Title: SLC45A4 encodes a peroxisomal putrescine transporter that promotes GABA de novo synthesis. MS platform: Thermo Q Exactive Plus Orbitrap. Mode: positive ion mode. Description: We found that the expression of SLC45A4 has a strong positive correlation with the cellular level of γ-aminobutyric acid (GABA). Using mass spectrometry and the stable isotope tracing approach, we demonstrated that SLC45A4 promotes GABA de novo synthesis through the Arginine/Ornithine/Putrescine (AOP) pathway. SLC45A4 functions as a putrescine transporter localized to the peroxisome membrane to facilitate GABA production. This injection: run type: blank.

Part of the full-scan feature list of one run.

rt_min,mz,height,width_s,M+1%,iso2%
0.66,303.977,3.4e4,13,-,-
0.66,218.107,2.9e4,3,-,-
0.66,142.122,2.6e4,3,-,-
0.67,338.107,4.4e4,57,-,-
0.67,167.106,3.5e4,35,-,-
0.67,424.962,3.3e4,17,-,-
0.67,182.982,3.1e4,12,-,-
0.67,290.943,3.1e4,11,-,-
0.67,133.101,2.9e4,19,-,-
0.67,132.089,2.9e4,2,-,-
0.67,310.200,2.9e4,11,-,-
0.67,267.195,2.6e4,7,-,-
0.67,228.159,2.4e4,3,-,-
0.68,317.959,2.7e4,13,-,-
0.68,80.050,2.5e4,6,-,-
0.68,231.099,2.5e4,5,-,-
0.68,176.023,2.4e4,5,-,-
0.68,126.022,2.3e4,6,-,-
0.69,111.039,3.7e4,8,-,-
0.69,138.091,3.5e4,35,-,-
0.69,80.988,3.0e4,28,-,-
0.69,167.013,2.5e4,2,-,-
0.69,182.009,3.0e4,6,-,-
0.69,414.953,2.9e4,4,-,-
0.69,444.959,2.5e4,9,-,-
0.69,363.227,2.4e4,4,-,-
0.70,257.135,3.6e4,22,-,-
0.70,120.056,2.8e4,5,-,-
0.70,234.081,2.6e4,4,-,-
0.70,387.950,2.6e4,2,-,-
0.70,130.123,2.4e4,4,-,-
0.70,136.940,3.7e4,32,-,-
0.70,277.083,3.6e4,55,-,-
0.70,115.117,3.5e4,10,-,-
0.70,520.945,2.7e4,5,-,-
0.70,440.937,2.4e4,4,-,-
0.70,372.318,2.3e4,3,-,-
0.71,300.113,2.5e4,3,-,-
0.72,281.029,3.4e4,41,-,-
0.72,218.107,3.0e4,2,-,-
